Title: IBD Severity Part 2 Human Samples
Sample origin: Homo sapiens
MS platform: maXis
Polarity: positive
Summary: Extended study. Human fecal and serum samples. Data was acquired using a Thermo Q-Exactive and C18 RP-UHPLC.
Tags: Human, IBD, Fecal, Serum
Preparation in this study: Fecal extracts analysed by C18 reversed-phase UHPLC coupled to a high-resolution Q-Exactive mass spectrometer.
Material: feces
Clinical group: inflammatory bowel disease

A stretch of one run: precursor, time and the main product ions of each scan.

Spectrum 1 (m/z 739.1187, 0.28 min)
strong (>30%): 118.0859 622.0311
medium (5-30%): 100.0762 101.0598 119.0890
weak (<5%): 623.0302

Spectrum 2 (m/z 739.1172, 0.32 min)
strong (>30%): 118.0862 622.0287
medium (5-30%): 100.0751 101.0589 119.0887 623.0283
weak (<5%): 162.0493

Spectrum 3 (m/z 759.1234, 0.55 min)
strong (>30%): 121.0645 622.0291
medium (5-30%): 138.0904 623.0327
weak (<5%): 624.0404

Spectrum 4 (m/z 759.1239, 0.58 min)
strong (>30%): 121.0648 622.0269
medium (5-30%): 122.0679 138.0915 623.0329
weak (<5%): 624.0325

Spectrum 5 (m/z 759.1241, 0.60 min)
strong (>30%): 622.0289
medium (5-30%): 121.0639 138.0912 623.0323
weak (<5%): 122.0695 624.0358

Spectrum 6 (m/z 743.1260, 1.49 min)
strong (>30%): 622.0320
medium (5-30%): 105.0695 122.0958 123.0968 280.3004 623.0317
weak (<5%): 106.0745

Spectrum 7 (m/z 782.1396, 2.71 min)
strong (>30%): 144.0806 161.1068
medium (5-30%): 145.0839 622.0279
weak (<5%): 157.0853 162.1117

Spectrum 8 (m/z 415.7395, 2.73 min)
strong (>30%): 86.0968 129.1013 185.1649 213.1607
medium (5-30%): 70.0650 72.0810 157.0960 169.0970 185.0925 244.1277 266.1433 284.1252 371.1556 412.2204

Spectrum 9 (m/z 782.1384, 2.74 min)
strong (>30%): 144.0808
medium (5-30%): 128.0625 157.0818 161.1067 622.0288

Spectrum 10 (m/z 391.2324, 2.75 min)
strong (>30%): 70.0649 72.0808 84.0808 86.0966 129.1019 130.0855 141.1018 147.1122 157.0970 185.1648 244.1305
medium (5-30%): 185.0916 216.0968 226.1201

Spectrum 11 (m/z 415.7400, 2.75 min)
strong (>30%): 86.0970 129.1018 185.1656 213.1602 244.1281 248.1626 266.1397 284.1231
medium (5-30%): 70.0646 141.1023 157.0972 185.0929 186.1691 371.1566

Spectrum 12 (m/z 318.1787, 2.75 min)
strong (>30%): 70.0654 84.0430 84.0808 110.0708 129.1019 130.0867 136.0753 166.0613 220.1101 237.1351 251.1491
medium (5-30%): 102.0554 147.1135 209.1380

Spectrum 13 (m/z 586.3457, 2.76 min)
strong (>30%): 436.7439 586.3386
medium (5-30%): 86.0955 129.0997 185.1635 213.1607 300.1838 401.2079 437.2439 437.7504 480.2594 480.7618 537.3066 577.3330

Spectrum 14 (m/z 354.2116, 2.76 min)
strong (>30%): 129.1025 136.0750 240.1335
medium (5-30%): 72.0807 91.0534 110.0722 119.0503 137.0792 147.0442 181.0952 211.1469 239.1488 244.1661 339.2011

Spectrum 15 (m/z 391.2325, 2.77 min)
strong (>30%): 70.0650 72.0802 84.0798 86.0971 129.1014 147.1132 157.0971 185.0914 185.1642 284.1226
medium (5-30%): 130.0862 230.1423 244.1271 360.2206

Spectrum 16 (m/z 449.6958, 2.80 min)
strong (>30%): 70.0655 209.1033 230.1135
medium (5-30%): 104.0523 110.0708 133.0629 166.0609 181.1095 192.0774 210.1057 213.0869 231.1145 308.1720 423.1970

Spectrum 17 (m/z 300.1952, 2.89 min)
strong (>30%): 70.0651 84.0806 86.0965
medium (5-30%): 72.0806 84.0451 84.9595 91.0528 103.0538 110.0707 116.0687 120.0789 129.1026 130.0648 157.1353

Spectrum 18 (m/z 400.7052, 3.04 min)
strong (>30%): 110.0702 120.0808 156.0769
medium (5-30%): 70.0655 84.0435 157.0815 169.0955 186.0902 212.1222 231.1122 249.1237 255.1443 270.1444 326.1806

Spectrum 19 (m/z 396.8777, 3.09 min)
strong (>30%): 120.0806
medium (5-30%): 72.0801 84.0793 86.0961 110.0696 121.0842 129.1033 130.0856 147.1113 187.1451 201.1232 225.0984 233.1209 282.1175

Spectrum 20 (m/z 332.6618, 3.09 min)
strong (>30%): 84.0804 86.0959 120.0799 129.1028 136.0751 156.0762 192.1017 197.1280 235.1185 237.1247
medium (5-30%): 110.0707 174.0913 240.1336 253.1307

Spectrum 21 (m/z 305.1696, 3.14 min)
strong (>30%): 84.0805 129.1016 173.1277
medium (5-30%): 60.0444 86.0965 120.0794 139.0856 144.1007 184.1049 209.0913 226.1178 244.1312 260.1285 294.1804

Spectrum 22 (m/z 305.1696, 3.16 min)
strong (>30%): 84.0804 86.0967 129.1016 173.1285
medium (5-30%): 60.0438 120.0804 128.1067 130.1033 132.0820 159.0924 184.1066 209.0932 226.1183 244.1295

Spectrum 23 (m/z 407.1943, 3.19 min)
strong (>30%): 349.1834 407.1897
medium (5-30%): 72.0814 120.0808 129.1002 130.0645 159.0895 186.1302 293.9033 323.1969 341.2300 350.1845

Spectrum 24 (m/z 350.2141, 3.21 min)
strong (>30%): 70.0652 86.0964 120.0809 253.1659
medium (5-30%): 72.0824 112.0874 136.0764 158.1106 185.1023 194.1153 211.1483 215.1413 254.1653 270.1892

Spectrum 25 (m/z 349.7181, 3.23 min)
strong (>30%): 70.0648 120.0807 253.1649 270.1935
medium (5-30%): 72.0810 86.0962 129.1013 185.1028 196.0593 211.1487 215.1400 254.1687 282.1883 295.1329

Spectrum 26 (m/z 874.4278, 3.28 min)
strong (>30%): 401.2040 874.4155
medium (5-30%): 284.1241 383.1869 402.2057 411.2126 456.2079 457.2124 474.2167 502.2486 622.0299 757.3348 838.4166
weak (<5%): 589.2803

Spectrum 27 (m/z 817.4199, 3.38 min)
strong (>30%): 440.2478
medium (5-30%): 266.1836 294.1783 295.1817 343.2017 431.1911 441.2528 541.2986 644.0109
weak (<5%): 197.0793 360.1503 671.3466 799.4084

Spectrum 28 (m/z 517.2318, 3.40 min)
strong (>30%): 86.0950 120.0798 136.0737 155.0834 172.0736 173.1254 199.1784 209.0981 227.1779 279.1335 284.0766 404.9288 422.4997

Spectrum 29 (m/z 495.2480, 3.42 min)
strong (>30%): 495.2417
medium (5-30%): 110.0682 348.1524 421.1208 437.2316 438.2322 449.8538 452.8669

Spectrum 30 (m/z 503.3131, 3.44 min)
strong (>30%): 89.0593 133.0855
medium (5-30%): 87.0441 129.1015 134.0893 177.1104
weak (<5%): 103.0410 178.1148 185.1289 212.1062 215.1371 230.1588

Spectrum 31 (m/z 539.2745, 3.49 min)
strong (>30%): 539.2673
medium (5-30%): 481.2630
weak (<5%): 482.2691

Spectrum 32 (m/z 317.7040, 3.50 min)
strong (>30%): 120.0807
medium (5-30%): 84.0809 86.0958 121.0841 129.1013 138.1308 157.1334 166.0868 183.1506 191.1256 226.1911 257.2050 270.1792
weak (<5%): 103.0519

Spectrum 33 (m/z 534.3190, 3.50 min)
strong (>30%): 103.0391 481.2607
medium (5-30%): 130.1078 201.1283 251.0920 458.8456

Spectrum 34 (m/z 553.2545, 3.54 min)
strong (>30%): 553.2480
medium (5-30%): 120.0814 136.0747 159.0906 213.1211 247.1094 495.2381 496.2377
weak (<5%): 86.0980 156.0781 165.0915 323.1380 379.1963 436.2387

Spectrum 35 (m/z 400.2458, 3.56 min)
strong (>30%): 120.0813 143.1181
medium (5-30%): 70.0648 72.0804 86.0969 121.0822 133.9687 157.0994 171.1120 173.1265 185.0905 255.1456 272.1719 392.7414

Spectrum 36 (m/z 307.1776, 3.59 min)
strong (>30%): 89.0585 133.0842 136.0768 177.1142
medium (5-30%): 120.9834 131.0713 173.0766 180.1012 205.9776 217.0928 259.1154 285.1547 305.1588

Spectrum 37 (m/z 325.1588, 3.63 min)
strong (>30%): 84.9593 159.0517 223.8892 226.9100 252.1217 271.1357 280.9451

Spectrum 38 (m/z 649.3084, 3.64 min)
strong (>30%): 133.0860 177.1116 635.3845 649.3029
medium (5-30%): 87.0435 89.0595 175.0965 219.1227 221.1388 265.1663 309.1889 353.2148 397.2430 636.3899

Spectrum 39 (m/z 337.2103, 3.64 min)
strong (>30%): 196.0865 233.0696 251.0837 277.0961 293.1422 315.1588 321.1205
medium (5-30%): 161.0659 189.0438 207.0540 227.1045 240.1121 271.1290 315.6564

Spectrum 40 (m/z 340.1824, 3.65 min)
strong (>30%): 340.1774
medium (5-30%): 337.6711 338.1675
weak (<5%): 89.0597 120.0465 133.0847 161.0645 177.1120 207.0564 233.0709 251.0824 277.0944 316.1557 337.1720

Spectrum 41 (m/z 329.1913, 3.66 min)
strong (>30%): 89.0594 133.0863 177.1109
medium (5-30%): 131.0693 144.0773 221.1404 287.1484
weak (<5%): 87.0450 135.1025 166.0889 178.1152 254.1370 261.1313 275.1323

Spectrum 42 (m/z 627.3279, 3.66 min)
strong (>30%): 569.3137 624.0337
medium (5-30%): 72.0813 321.1696 338.9524 541.0101 570.3167 620.7078 625.0241

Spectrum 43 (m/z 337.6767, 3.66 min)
strong (>30%): 89.0592 189.0419 196.0853 233.0696 240.1118 251.0815 262.1235 277.0976 315.1552 315.6566 321.1216
medium (5-30%): 183.0781 205.0946 207.0519

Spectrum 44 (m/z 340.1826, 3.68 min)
strong (>30%): 337.6719 338.1711
medium (5-30%): 89.0601 145.0156 155.0730 189.0417 205.0887 251.0780 252.0838 256.9197 277.0935 315.1550 315.6569 331.2112

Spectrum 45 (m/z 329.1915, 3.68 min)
strong (>30%): 89.0595 133.0847 177.1094
medium (5-30%): 134.0914 144.0754 260.9352 270.9767 273.1105

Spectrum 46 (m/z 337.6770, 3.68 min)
strong (>30%): 89.0593 120.0799 144.0750 196.0838 218.0958 233.0691 234.0683 251.0829 277.0917 293.1433 315.1568 321.1218
medium (5-30%): 130.0636 270.8905

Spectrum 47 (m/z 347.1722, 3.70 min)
strong (>30%): 89.0607 129.1048 133.0880 168.1009 250.9385 313.9448

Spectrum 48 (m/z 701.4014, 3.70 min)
strong (>30%): 701.3927

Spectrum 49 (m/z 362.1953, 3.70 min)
strong (>30%): 362.1911
medium (5-30%): 359.6856
weak (<5%): 89.0608 133.0846 144.0795 177.1111 233.0736 263.1297 277.0878 337.6691 339.1653 359.1836 360.1853 360.6848

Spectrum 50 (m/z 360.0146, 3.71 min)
strong (>30%): 89.0599 233.0685 277.0946 337.1708 337.6697
medium (5-30%): 133.0859 173.1313 177.1132 218.0974 240.1098 249.1176 251.0800 262.1252 321.1254

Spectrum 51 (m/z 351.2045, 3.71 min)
strong (>30%): 89.0591 133.0857 177.1121
medium (5-30%): 131.0713 144.0765 217.1039 221.1372
weak (<5%): 87.0439 107.0702 120.0806 134.0882 178.1155 287.1485

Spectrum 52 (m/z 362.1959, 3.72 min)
strong (>30%): 362.1911
medium (5-30%): 173.1288 359.6840
weak (<5%): 86.0957 89.0590 120.0800 129.1015 133.0864 226.1205 244.1285 337.6714 359.1815 360.1840 360.6852

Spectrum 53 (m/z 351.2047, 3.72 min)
strong (>30%): 89.0593 133.0848 144.0769 177.1114
medium (5-30%): 135.1019 166.0884 221.1389 331.1709 347.1674
weak (<5%): 90.0641 122.0637 131.0693 178.1128 261.1265

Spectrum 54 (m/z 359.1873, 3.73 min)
strong (>30%): 359.1829
medium (5-30%): 89.0592 129.1021 133.0846 173.1289 218.0985 233.0704 277.0967 337.1705
weak (<5%): 144.0773 177.1117 226.1194 240.1114 337.6725

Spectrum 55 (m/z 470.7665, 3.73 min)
strong (>30%): 120.0811 233.1647 446.2617
medium (5-30%): 86.0951 121.0837 181.0967 234.1683 235.1090 248.1608 261.1587 282.1484 330.1785 349.2088 447.2614

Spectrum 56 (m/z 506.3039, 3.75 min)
strong (>30%): 86.0961 166.0860 185.1637 213.1590 270.1805
medium (5-30%): 72.0811 120.0789 121.0826 171.1140 186.1676 214.1608 237.1257 271.1803 294.1419

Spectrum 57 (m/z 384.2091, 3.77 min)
strong (>30%): 384.2036
weak (<5%): 89.0600 133.0869 359.6829 381.1971 381.6966 382.2007 382.7012

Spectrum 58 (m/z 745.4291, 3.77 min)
strong (>30%): 745.4194

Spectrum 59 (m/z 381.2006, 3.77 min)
strong (>30%): 381.1951
medium (5-30%): 89.0594 359.1812
weak (<5%): 133.0856 144.0764 177.1123 196.0853 207.0527 218.0977 233.0709 240.1148 262.1268 277.0963 359.6871

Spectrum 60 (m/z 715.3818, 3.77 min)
strong (>30%): 715.3720
weak (<5%): 286.1399 622.0333 657.3715

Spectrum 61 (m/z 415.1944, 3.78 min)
strong (>30%): 370.1747 384.2038 392.1867
medium (5-30%): 207.0540 233.0686 251.0818 277.0972 321.1202 348.1603 348.6601 370.6716 381.1953 392.6863 393.1837

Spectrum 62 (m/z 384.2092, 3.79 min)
strong (>30%): 384.2037
medium (5-30%): 381.6954
weak (<5%): 89.0598 133.0849 144.0771 177.1073 196.0853 218.1002 233.0705 277.0971 359.1807 359.6794 381.1970 382.1976

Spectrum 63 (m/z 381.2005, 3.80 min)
strong (>30%): 381.1953
medium (5-30%): 89.0596 133.0859 218.0961 233.0694 277.0964 321.1250 359.1832
weak (<5%): 86.0959 144.0789 174.0731 181.0212 240.1151 365.1465

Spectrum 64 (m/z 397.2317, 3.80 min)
strong (>30%): 129.1013 131.0812 173.1283 244.1291
medium (5-30%): 86.0956 120.0806 159.0766 174.1332 201.1234 209.0918 226.1192 279.1708 363.2041 391.1985

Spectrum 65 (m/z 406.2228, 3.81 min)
strong (>30%): 406.2173
weak (<5%): 89.0589 133.0849 144.0765 381.1939 381.6977 403.2080 403.7105 404.2105

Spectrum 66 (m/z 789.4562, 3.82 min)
strong (>30%): 789.4459

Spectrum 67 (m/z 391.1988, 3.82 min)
strong (>30%): 89.0590 391.1932
medium (5-30%): 102.0678 133.0861 177.1133 362.1892
weak (<5%): 86.0954 124.0811 144.0756 155.0988 159.0942 166.0910 188.0715 221.1374

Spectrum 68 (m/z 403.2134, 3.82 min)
strong (>30%): 403.2083
medium (5-30%): 89.0589 133.0850 381.1973 381.6995
weak (<5%): 144.0776 177.1124 196.0866 218.0994 240.1105 277.0968 321.1288 359.1861 365.1477

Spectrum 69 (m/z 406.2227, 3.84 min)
strong (>30%): 406.2174
medium (5-30%): 403.7100
weak (<5%): 89.0600 133.0860 144.0761 177.1110 381.7026 403.2068 404.2089

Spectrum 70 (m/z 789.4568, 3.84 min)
strong (>30%): 789.4463

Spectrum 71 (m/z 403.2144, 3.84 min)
strong (>30%): 403.2087
medium (5-30%): 89.0607 133.0853 218.0951 381.1973
weak (<5%): 132.0819 144.0771 166.0914 177.1125 205.0927 240.1087 277.0948 284.1396 365.1439

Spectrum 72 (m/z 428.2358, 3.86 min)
strong (>30%): 428.2306
weak (<5%): 89.0593 144.0757 425.2224 425.7234 426.2282

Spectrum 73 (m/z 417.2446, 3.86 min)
strong (>30%): 89.0598 133.0849 144.0765 177.1106
medium (5-30%): 90.0617 134.0883 166.0887 178.1124 221.1387 283.1809
weak (<5%): 87.0421 131.0707 222.1432 243.1170

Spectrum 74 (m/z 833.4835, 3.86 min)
strong (>30%): 833.4717
weak (<5%): 211.0942 829.5233

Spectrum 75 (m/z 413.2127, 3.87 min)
strong (>30%): 413.2071
medium (5-30%): 89.0596 102.0688 133.0858 144.0771 177.1119 221.1388
weak (<5%): 87.0436 166.0938 225.0887 232.9299 287.1472 309.1951 359.9008

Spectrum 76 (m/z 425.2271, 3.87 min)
strong (>30%): 425.2219
medium (5-30%): 89.0588 133.0854 144.0753 403.2096
weak (<5%): 166.0896 177.1128 180.1023 218.0964 221.1386 233.0680 251.0777 262.1256 271.1288

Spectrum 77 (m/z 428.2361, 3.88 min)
strong (>30%): 428.2301
weak (<5%): 89.0602 133.0858 144.0768 177.1124 425.2231 425.7224 426.2235 426.7234

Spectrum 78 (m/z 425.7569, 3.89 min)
strong (>30%): 89.0601 133.0853 144.0765 166.0878 177.1120 303.1664 403.2169 403.7094 424.1973
medium (5-30%): 178.1150 180.0994 196.0839 205.0934 306.1586

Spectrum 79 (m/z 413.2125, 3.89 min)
strong (>30%): 413.2085
medium (5-30%): 89.0595 133.0855 144.0756 177.1105 221.1341 239.1499 313.2110 342.1239 370.8887 384.2032

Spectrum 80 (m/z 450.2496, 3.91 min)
strong (>30%): 450.2436
medium (5-30%): 447.2338
weak (<5%): 89.0592 133.0851 177.1121 425.2180 447.7359 448.2390

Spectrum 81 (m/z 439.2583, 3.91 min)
strong (>30%): 89.0594 133.0851 144.0762 166.0891 177.1112
medium (5-30%): 87.0449 122.0614 124.0793 129.1007 131.0705 178.1152 188.1031 221.1369 265.1634

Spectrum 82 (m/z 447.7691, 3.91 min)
strong (>30%): 89.0594 133.0854 144.0765 166.0889 177.1117 187.1075 221.1376 262.1224 425.2172 446.2119
medium (5-30%): 143.1184 218.1013 277.0966 425.7184

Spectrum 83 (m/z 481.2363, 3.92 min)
strong (>30%): 436.2145 450.2441 450.7476 458.2271 458.7286
medium (5-30%): 207.0551 251.0778 348.1625 392.1922 414.2037 414.7021 436.7187 447.2292 451.2509

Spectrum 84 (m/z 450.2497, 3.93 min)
strong (>30%): 450.2433
medium (5-30%): 447.2337
weak (<5%): 89.0590 133.0854 177.1106 447.7385 448.2368

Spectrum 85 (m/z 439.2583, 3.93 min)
strong (>30%): 89.0594 133.0861 144.0758 166.0892 177.1110
medium (5-30%): 120.0798 129.1011 134.0862 178.1141 188.1028 221.1382 243.1196 331.1708 435.2210

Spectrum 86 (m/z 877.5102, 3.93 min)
strong (>30%): 877.4988
weak (<5%): 849.3783

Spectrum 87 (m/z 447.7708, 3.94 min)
strong (>30%): 86.0970 89.0579 133.0873 144.0769 166.0645 166.0890 177.1128 446.2078
medium (5-30%): 136.0705 284.2008 315.9744 350.0872 395.2192 426.2305

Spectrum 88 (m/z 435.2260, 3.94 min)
strong (>30%): 435.2207
medium (5-30%): 86.0966 89.0586 133.0856 144.0782 177.1121 221.1346 297.1348 331.1755 406.2186

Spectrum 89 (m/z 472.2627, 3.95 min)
strong (>30%): 472.2566
medium (5-30%): 469.2484
weak (<5%): 89.0607 133.0852 144.0768 166.0891 177.1131 469.7481 470.2497 470.7475

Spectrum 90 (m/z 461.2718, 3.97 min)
strong (>30%): 89.0597 133.0856 144.0765 166.0901 177.1122 188.1030
medium (5-30%): 87.0440 210.1166 221.1374
weak (<5%): 124.0801 134.0882 232.1287 458.2368 458.7374

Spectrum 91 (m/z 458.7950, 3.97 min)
strong (>30%): 89.0586 133.0860 457.2346
medium (5-30%): 86.0969 144.0753 177.1128 215.1366 221.1341 227.1715 233.1522 428.7397
weak (<5%): 87.1008 265.1775 369.1045
